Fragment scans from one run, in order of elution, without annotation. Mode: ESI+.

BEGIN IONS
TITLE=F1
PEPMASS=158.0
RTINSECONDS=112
58.4 5
63.7 10
76.3 43
89.0 57
98.0 47
105.9 41
107.0 86
107.0 48
116.0 100
116.9 33
117.0 42
117.9 51
118.0 41
120.9 44
120.9 67
125.0 41
125.0 55
133.5 12
134.0 49
134.5 65
134.9 39
135.0 65
138.9 49
143.0 58
145.2 40
153.0 53
END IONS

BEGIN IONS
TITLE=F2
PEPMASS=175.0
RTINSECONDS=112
62.7 21
63.4 15
68.1 9
85.6 17
96.9 16
98.0 20
104.0 21
105.2 12
108.8 22
111.0 12
116.0 19
116.9 16
116.9 20
118.9 24
119.7 12
121.0 55
123.0 33
125.0 21
125.8 12
129.1 20
133.1 12
136.7 16
139.0 82
139.0 23
141.0 41
143.0 24
153.0 9
157.0 58
158.0 12
159.0 19
161.9 12
164.9 24
168.2 17
175.0 100
175.0 23
175.1 7
END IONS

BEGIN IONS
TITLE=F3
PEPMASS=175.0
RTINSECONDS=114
65.6 32
80.0 30
91.1 20
94.9 26
116.0 29
116.9 63
117.0 20
119.9 37
121.0 22
121.9 25
122.9 30
123.0 27
125.0 32
125.0 30
134.0 58
134.5 29
135.0 24
135.0 33
136.9 23
139.0 100
139.0 34
139.9 21
141.0 35
143.0 23
146.0 28
154.9 20
156.0 21
157.0 49
157.0 27
157.5 25
158.0 18
162.3 31
165.0 31
166.0 37
173.0 20
175.0 72
END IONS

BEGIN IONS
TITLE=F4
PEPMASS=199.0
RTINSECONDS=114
51.7 16
52.1 20
72.0 20
99.0 20
103.9 11
104.4 17
107.0 18
107.4 27
110.4 19
110.8 11
116.9 38
121.0 37
122.9 30
124.0 16
134.9 19
138.4 19
139.0 57
141.0 47
141.8 23
141.9 13
152.9 12
157.0 100
159.0 50
162.0 29
163.0 26
167.0 23
168.9 14
169.0 16
170.3 28
171.0 16
175.0 56
176.0 17
177.0 21
182.5 23
193.0 27
195.0 18
END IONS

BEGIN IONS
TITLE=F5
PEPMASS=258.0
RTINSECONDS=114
61.8 34
118.2 35
130.0 38
134.9 34
152.1 35
158.9 40
159.7 8
180.0 36
187.6 19
188.1 7
188.5 8
198.9 54
199.9 45
200.0 38
200.9 66
201.9 30
210.5 61
210.9 43
211.4 38
216.9 32
217.9 31
218.9 32
220.9 26
227.1 33
230.9 36
233.4 36
234.9 100
236.0 46
236.9 37
238.9 7
251.0 25
252.9 70
253.0 32
255.0 34
255.9 20
END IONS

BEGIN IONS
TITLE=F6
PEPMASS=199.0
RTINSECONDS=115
47.4 17
63.1 23
65.8 20
70.1 20
76.1 17
106.3 20
106.8 16
107.0 24
107.1 21
109.1 25
111.0 17
112.0 20
116.0 16
116.9 21
118.9 17
121.0 21
122.9 38
127.7 19
134.9 20
139.0 60
139.9 17
140.0 39
141.0 22
152.0 30
157.0 98
158.0 20
159.0 50
164.0 19
169.0 25
169.1 20
171.0 23
175.0 100
176.0 21
177.0 20
193.0 21
194.9 19
END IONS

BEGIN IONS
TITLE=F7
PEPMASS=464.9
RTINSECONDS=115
104.5 33
134.1 45
138.9 5
253.4 63
288.9 36
295.8 43
299.8 46
299.9 63
308.9 56
311.8 55
314.8 17
314.9 29
315.6 37
332.9 89
336.9 44
352.9 24
353.3 24
356.8 26
365.8 54
366.8 44
368.9 100
368.9 55
370.9 41
379.3 31
380.3 22
380.8 31
392.8 65
399.4 48
428.8 34
455.7 46
END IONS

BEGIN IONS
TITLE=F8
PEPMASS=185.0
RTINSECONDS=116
45.1 25
89.0 41
98.0 57
98.5 22
99.0 25
107.0 61
107.5 36
111.5 18
116.0 75
117.0 18
118.6 17
118.9 26
120.9 29
120.9 20
125.0 100
127.9 26
131.5 16
134.0 98
134.5 33
134.9 64
137.4 33
138.3 20
139.0 23
140.0 16
140.1 21
141.0 19
143.0 27
151.0 33
153.0 20
164.0 29
166.0 30
167.0 17
171.0 16
173.5 20
175.0 20
175.0 23
END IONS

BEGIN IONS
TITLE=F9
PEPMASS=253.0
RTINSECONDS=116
72.8 16
87.5 15
119.2 17
136.1 16
136.5 17
139.0 16
149.1 17
154.9 16
165.9 15
165.9 21
167.9 17
178.9 15
180.9 44
181.6 18
183.9 23
195.1 15
195.4 19
198.9 100
199.9 18
199.9 16
200.9 15
208.9 29
209.9 18
212.9 18
213.9 17
216.9 100
218.9 16
221.9 18
222.1 17
226.3 15
230.9 19
235.0 62
235.9 25
236.9 16
238.9 22
253.0 20
END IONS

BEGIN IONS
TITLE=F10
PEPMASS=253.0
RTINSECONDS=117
55.4 14
61.5 14
67.3 13
115.1 13
124.1 14
131.1 17
138.5 12
156.1 13
157.0 24
161.1 12
163.1 16
167.4 14
170.9 12
175.0 15
175.9 16
180.9 24
182.9 13
183.9 16
185.9 12
186.4 12
196.4 12
198.9 74
199.9 13
199.9 16
208.9 35
216.9 66
217.9 15
218.9 22
228.9 13
231.8 12
234.9 100
236.9 19
237.9 12
240.9 12
252.9 43
253.0 17
END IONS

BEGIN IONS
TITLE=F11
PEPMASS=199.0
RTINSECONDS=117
47.8 21
51.6 31
51.9 25
52.3 23
64.8 28
70.7 33
83.1 29
85.5 26
86.5 23
113.7 22
116.0 23
116.9 23
121.0 21
121.0 31
123.0 22
128.2 28
129.0 20
130.2 33
132.0 23
135.0 28
137.6 28
139.0 72
140.0 25
141.0 46
148.3 19
152.7 24
156.5 26
157.0 90
158.0 20
169.0 23
175.0 100
176.0 19
177.0 44
181.0 21
181.1 23
192.3 23
END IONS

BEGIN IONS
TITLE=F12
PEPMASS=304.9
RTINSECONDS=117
54.8 57
63.4 40
94.9 26
116.1 52
155.9 15
169.0 30
172.6 38
177.4 56
183.4 44
201.9 49
209.0 40
212.9 34
216.9 36
217.4 56
220.9 27
227.9 31
230.9 50
235.9 34
236.9 37
239.9 42
241.9 38
242.7 28
243.8 42
244.9 45
245.9 38
246.7 38
249.2 16
256.9 52
261.0 42
263.9 100
272.9 35
275.2 9
293.9 45
END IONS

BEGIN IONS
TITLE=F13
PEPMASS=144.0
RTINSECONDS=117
89.0 54
98.0 61
107.0 56
116.0 52
116.9 31
121.0 29
134.0 88
134.9 100
135.0 43
END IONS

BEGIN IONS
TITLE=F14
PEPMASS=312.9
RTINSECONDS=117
80.8 21
102.9 22
124.4 19
126.3 26
128.1 28
158.9 22
161.9 25
163.8 16
171.9 27
185.9 18
212.9 24
216.9 23
221.9 18
228.9 19
246.9 28
254.9 25
256.9 18
258.2 27
258.9 60
260.9 22
261.9 23
263.9 16
267.0 22
268.9 23
270.0 31
272.1 15
274.9 21
276.9 92
278.9 21
278.9 41
278.9 15
279.4 21
282.9 30
294.9 100
307.9 31
312.9 70
END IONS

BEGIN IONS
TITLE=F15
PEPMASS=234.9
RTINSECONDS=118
45.1 14
63.5 15
65.1 12
98.0 13
105.0 13
119.0 19
141.0 13
148.9 12
151.0 14
158.9 14
164.9 12
167.0 13
168.9 21
169.0 13
175.0 14
178.9 18
179.9 13
180.9 30
181.7 13
183.0 14
185.9 14
186.9 22
191.9 12
193.7 16
198.9 42
199.9 13
200.9 28
203.9 13
204.4 13
208.9 19
216.9 19
216.9 26
217.9 14
221.9 14
233.0 23
234.9 100
END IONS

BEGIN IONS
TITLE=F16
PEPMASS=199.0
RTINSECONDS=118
51.6 18
58.2 9
66.5 11
71.2 9
81.0 8
91.0 12
98.0 21
100.0 12
107.0 15
115.1 8
116.9 21
117.0 15
120.9 15
121.0 17
122.9 14
132.9 15
134.9 24
136.9 10
139.0 42
140.0 14
140.9 14
141.0 12
147.0 14
152.9 8
153.0 9
157.0 100
158.0 15
158.6 9
159.0 24
160.0 8
166.9 17
170.1 19
175.0 33
176.0 24
177.0 14
194.9 14
END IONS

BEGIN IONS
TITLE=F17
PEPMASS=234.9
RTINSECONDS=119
69.1 31
72.6 26
96.5 29
105.0 28
110.5 31
112.0 27
116.2 29
133.7 29
137.9 28
139.0 39
141.7 28
143.0 36
153.0 45
157.0 30
157.6 36
162.0 27
167.0 50
167.9 34
168.9 53
171.0 31
173.9 37
176.9 29
181.9 28
182.9 60
183.9 37
186.9 63
190.9 28
194.9 33
198.9 74
200.9 33
205.9 27
208.9 68
216.0 27
216.9 45
218.9 63
234.9 100
END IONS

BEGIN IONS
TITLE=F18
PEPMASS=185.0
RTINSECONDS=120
89.0 17
89.9 15
96.4 14
98.0 20
98.0 32
98.5 14
100.9 17
105.0 14
107.0 18
116.0 53
116.0 16
116.5 14
116.9 14
120.9 18
121.0 17
122.4 16
122.9 18
125.0 31
125.5 19
134.0 100
134.5 15
135.0 16
139.0 25
139.0 15
140.0 15
143.0 29
143.0 15
144.0 17
146.0 16
147.5 22
153.9 14
157.0 15
173.0 17
175.0 22
176.0 16
178.9 18
END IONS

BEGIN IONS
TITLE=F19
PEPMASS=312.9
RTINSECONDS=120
66.1 27
93.0 35
127.8 19
128.1 12
145.3 36
149.4 12
153.0 32
156.9 25
173.1 26
174.0 24
211.1 21
243.2 29
246.9 24
247.6 41
258.9 53
259.9 29
264.9 11
272.9 42
273.9 23
274.1 26
276.9 69
278.9 23
278.9 20
280.3 38
280.9 36
285.9 11
286.9 20
291.0 14
294.8 22
294.9 100
295.3 15
296.9 27
297.9 27
301.2 12
308.9 27
312.9 23
END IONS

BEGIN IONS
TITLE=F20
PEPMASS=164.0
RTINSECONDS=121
52.7 17
69.1 14
82.8 15
89.0 27
89.5 30
90.0 22
98.0 24
98.1 15
107.0 20
116.0 25
116.9 5
117.0 22
118.5 8
118.9 22
121.0 10
125.0 22
125.5 26
134.0 100
134.5 30
141.0 21
143.0 29
153.0 28
157.0 21
164.0 25
END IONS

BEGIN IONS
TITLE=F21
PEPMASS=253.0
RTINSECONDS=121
55.0 14
60.1 15
71.7 14
80.3 14
103.3 13
132.9 14
149.9 17
152.3 15
158.9 13
166.9 12
167.1 13
167.4 16
172.9 15
173.1 14
174.0 15
177.4 15
184.9 18
192.9 14
198.9 48
200.0 13
200.9 13
201.9 12
203.9 15
204.9 15
208.9 14
210.4 13
213.9 13
216.9 52
218.9 17
234.9 100
235.0 15
236.0 21
236.9 30
242.9 16
252.9 31
253.0 17
END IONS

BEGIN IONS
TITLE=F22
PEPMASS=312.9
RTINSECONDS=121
129.7 40
150.1 27
165.1 43
183.9 31
198.1 36
204.4 32
205.9 43
222.9 41
225.9 45
229.1 38
232.9 45
233.9 33
238.9 42
240.9 30
241.5 43
249.9 36
255.9 32
258.9 43
259.9 33
259.9 60
260.9 40
266.9 28
267.9 35
270.9 40
272.9 31
276.9 57
278.9 40
279.9 33
283.9 48
288.9 32
292.9 39
294.9 36
294.9 100
295.9 36
296.9 41
312.9 32
END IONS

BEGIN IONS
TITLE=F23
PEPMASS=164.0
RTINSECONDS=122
98.0 68
98.0 11
104.0 62
107.0 50
109.0 29
114.2 33
116.0 49
116.9 39
117.9 38
120.9 44
121.9 26
125.0 97
125.0 23
125.5 47
126.0 49
127.4 22
134.0 100
134.1 24
134.4 14
134.5 38
134.9 29
135.0 37
136.0 28
136.1 22
138.9 35
141.0 24
143.0 34
143.5 42
145.5 54
148.9 56
152.9 29
153.0 31
155.0 34
160.8 15
END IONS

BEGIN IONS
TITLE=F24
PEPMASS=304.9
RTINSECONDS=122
46.7 30
57.9 42
98.4 57
105.1 5
140.3 26
169.4 37
177.9 35
197.9 36
198.9 43
199.4 50
204.9 37
208.4 24
209.9 44
210.6 17
212.9 41
227.9 88
228.1 35
234.9 39
237.9 13
237.9 13
243.4 51
244.9 47
244.9 25
245.9 100
245.9 40
246.3 17
246.9 51
255.9 43
260.9 44
263.9 31
264.9 37
300.9 28
END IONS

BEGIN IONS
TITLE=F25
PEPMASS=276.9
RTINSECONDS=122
45.7 44
92.9 41
116.9 39
134.9 100
150.0 40
165.0 24
168.9 36
171.0 26
173.1 55
180.9 47
181.9 22
183.9 20
193.0 29
194.9 50
198.9 35
201.0 42
208.9 50
208.9 31
210.9 30
212.9 28
213.9 30
216.9 60
217.0 28
218.9 30
222.9 45
222.9 54
224.9 50
228.9 38
229.9 36
230.9 37
233.9 42
233.9 44
234.9 41
245.7 23
252.9 35
253.4 42
END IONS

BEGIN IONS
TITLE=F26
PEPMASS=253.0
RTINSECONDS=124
55.5 10
79.7 16
96.0 13
98.0 11
113.0 15
143.6 11
146.9 14
149.9 11
153.2 18
155.9 13
158.9 13
160.1 16
165.9 15
165.9 18
175.0 15
175.9 12
180.9 23
181.9 12
182.9 11
183.9 12
193.9 20
194.9 13
198.9 74
199.9 16
200.9 43
208.4 12
216.9 61
218.9 16
219.0 16
232.9 19
234.9 100
235.9 12
235.9 12
236.0 15
236.9 26
239.9 14
END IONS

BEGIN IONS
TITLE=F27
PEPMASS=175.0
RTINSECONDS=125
49.2 21
54.8 18
70.4 26
93.9 18
98.5 25
106.0 32
106.6 20
107.0 22
116.5 19
116.9 29
118.9 19
120.9 36
122.0 19
122.9 23
123.3 22
125.0 24
127.9 19
128.2 22
134.0 49
134.1 26
134.5 24
134.9 31
135.0 27
136.0 18
139.0 51
140.0 23
141.0 36
155.0 24
157.0 100
158.0 34
159.0 25
159.0 25
165.0 20
173.0 22
175.0 94
175.0 34
END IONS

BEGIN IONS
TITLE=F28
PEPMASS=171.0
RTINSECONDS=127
53.9 13
107.0 73
116.9 100
117.4 14
134.5 56
134.9 79
136.6 30
144.0 51
146.0 54
152.9 23
169.1 55
END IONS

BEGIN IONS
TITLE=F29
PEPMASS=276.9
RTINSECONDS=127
47.2 34
49.7 59
58.9 49
64.4 44
65.9 39
79.8 65
84.9 48
111.8 43
115.0 43
115.9 48
116.9 75
132.9 37
134.9 49
137.0 49
139.0 62
139.0 42
153.0 61
155.9 42
162.9 61
180.9 48
183.9 54
185.4 47
194.9 58
198.9 44
199.0 45
199.9 54
211.1 37
212.9 88
216.9 100
218.9 37
233.0 43
235.0 79
237.0 60
244.9 43
246.4 59
261.9 61
END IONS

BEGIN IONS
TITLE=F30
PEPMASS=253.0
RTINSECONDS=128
46.2 11
68.1 11
93.3 11
101.5 12
103.5 14
116.0 12
117.9 17
132.9 12
139.0 18
150.3 13
156.6 11
158.0 11
158.6 12
158.9 11
160.4 11
168.9 16
173.0 14
180.9 17
192.9 19
195.9 23
198.9 67
200.9 24
201.0 14
201.9 11
208.9 34
209.4 12
212.3 12
216.9 63
217.9 19
218.9 14
234.9 100
236.0 21
237.0 14
239.4 11
240.9 12
253.0 22
END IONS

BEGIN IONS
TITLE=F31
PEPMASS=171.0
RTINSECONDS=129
83.9 51
98.8 24
109.2 31
116.9 70
125.0 52
134.0 46
134.9 24
135.0 7
135.9 32
143.0 41
153.0 100
155.0 60
171.0 52
END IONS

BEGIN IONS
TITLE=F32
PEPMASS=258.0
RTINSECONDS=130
57.4 37
66.1 28
134.0 19
140.7 30
143.0 37
150.6 30
152.9 23
165.9 40
172.9 28
173.4 31
178.6 31
180.9 13
182.9 35
194.9 22
198.4 44
198.9 26
200.9 29
200.9 28
201.9 33
208.9 31
209.0 31
210.9 33
211.1 27
216.9 32
217.0 28
218.9 65
230.9 42
233.0 22
234.9 100
236.0 45
236.9 39
237.9 30
241.4 34
243.9 22
248.9 34
252.9 23
END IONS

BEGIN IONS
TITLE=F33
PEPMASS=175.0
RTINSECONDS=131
65.0 11
75.4 25
81.4 16
89.0 21
90.0 34
90.9 16
96.2 23
98.0 20
107.0 16
116.9 16
118.1 16
120.7 19
120.9 14
121.7 18
122.3 15
126.0 18
126.0 19
127.9 25
132.0 15
133.9 11
137.4 13
138.8 11
139.0 48
140.0 17
140.4 16
140.9 25
141.0 19
141.7 11
142.3 13
143.0 22
148.9 15
154.9 12
157.0 100
159.0 22
171.0 32
175.0 50
END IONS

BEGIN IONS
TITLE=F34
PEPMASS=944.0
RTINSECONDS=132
237.6 4
385.5 51
387.0 39
444.9 22
681.2 27
692.7 31
724.7 26
746.0 40
754.4 35
765.7 22
790.7 22
944.0 73
944.0 100
END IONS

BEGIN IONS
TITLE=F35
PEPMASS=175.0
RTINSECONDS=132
75.8 24
75.9 29
82.4 13
84.0 19
92.7 24
92.9 27
103.1 27
116.0 34
120.9 23
120.9 12
121.0 43
121.0 21
122.1 15
122.9 33
124.4 28
125.0 28
134.0 37
134.9 11
134.9 29
138.0 20
138.9 12
139.0 49
139.9 22
140.9 21
141.0 22
142.1 12
143.2 12
145.9 26
153.0 31
156.0 30
157.0 100
158.0 62
159.0 22
162.9 35
172.1 11
175.0 69
END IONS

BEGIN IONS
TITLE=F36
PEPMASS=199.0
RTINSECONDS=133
50.0 14
59.8 14
101.7 19
104.9 17
105.3 18
116.9 22
117.3 16
121.0 20
121.1 13
122.9 18
129.5 18
132.5 14
132.7 21
132.9 24
134.9 29
138.2 23
139.0 69
139.9 23
140.8 18
141.0 30
142.8 13
145.0 21
148.9 22
149.1 16
157.0 53
157.0 22
158.0 16
159.0 21
160.0 13
171.0 23
175.0 100
176.0 20
177.0 24
181.1 23
182.1 20
194.9 14
END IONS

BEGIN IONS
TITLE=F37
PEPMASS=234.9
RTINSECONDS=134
45.8 12
47.4 22
92.8 19
105.0 24
108.0 21
113.5 16
116.8 20
116.9 24
123.0 23
129.0 21
130.1 24
141.0 22
153.0 28
159.6 14
160.9 17
162.9 24
167.0 19
168.9 22
169.0 24
171.0 21
176.3 17
178.9 16
180.9 15
198.9 100
199.9 18
200.5 16
200.9 16
200.9 28
201.4 18
205.1 16
209.9 25
216.9 24
232.1 21
234.9 19
234.9 45
235.0 16
END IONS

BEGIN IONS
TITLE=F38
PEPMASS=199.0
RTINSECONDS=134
54.6 18
81.4 15
94.7 20
98.0 20
103.0 11
116.0 13
117.0 21
119.0 20
120.9 14
121.9 17
123.0 46
128.9 14
134.9 18
138.0 19
139.0 37
139.9 18
140.0 12
141.0 25
152.9 16
155.0 24
157.0 50
158.0 15
158.4 18
159.0 44
171.9 18
172.0 17
175.0 100
176.0 18
177.0 50
178.0 15
178.9 12
179.0 12
182.0 16
193.0 16
194.0 17
195.0 17
END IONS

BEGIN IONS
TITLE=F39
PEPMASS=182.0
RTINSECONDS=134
65.1 25
89.6 10
96.9 22
98.0 41
98.0 24
107.0 29
114.4 20
116.0 28
116.9 31
117.0 27
117.0 12
121.0 29
125.0 26
125.5 27
130.0 24
134.0 100
134.9 44
135.9 17
136.9 33
137.1 22
139.1 26
142.9 35
143.0 24
146.5 31
152.9 8
157.0 34
160.0 13
162.9 25
171.0 23
175.0 23
END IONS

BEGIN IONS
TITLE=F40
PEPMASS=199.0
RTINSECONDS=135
57.1 28
61.6 26
97.0 19
106.2 34
116.9 32
121.0 32
122.9 58
123.0 24
123.0 26
124.0 20
132.3 31
134.9 34
137.1 38
139.0 62
141.0 30
145.0 27
150.1 22
151.0 23
157.0 100
158.0 24
159.0 35
159.7 40
161.0 29
162.0 40
164.0 25
168.9 35
174.8 13
175.0 92
175.0 35
176.0 28
177.0 52
178.0 28
179.0 26
181.1 35
187.0 15
193.0 26
END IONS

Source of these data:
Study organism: Actinomyces
MS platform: maXis
Data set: ICBG Stuffs Upload
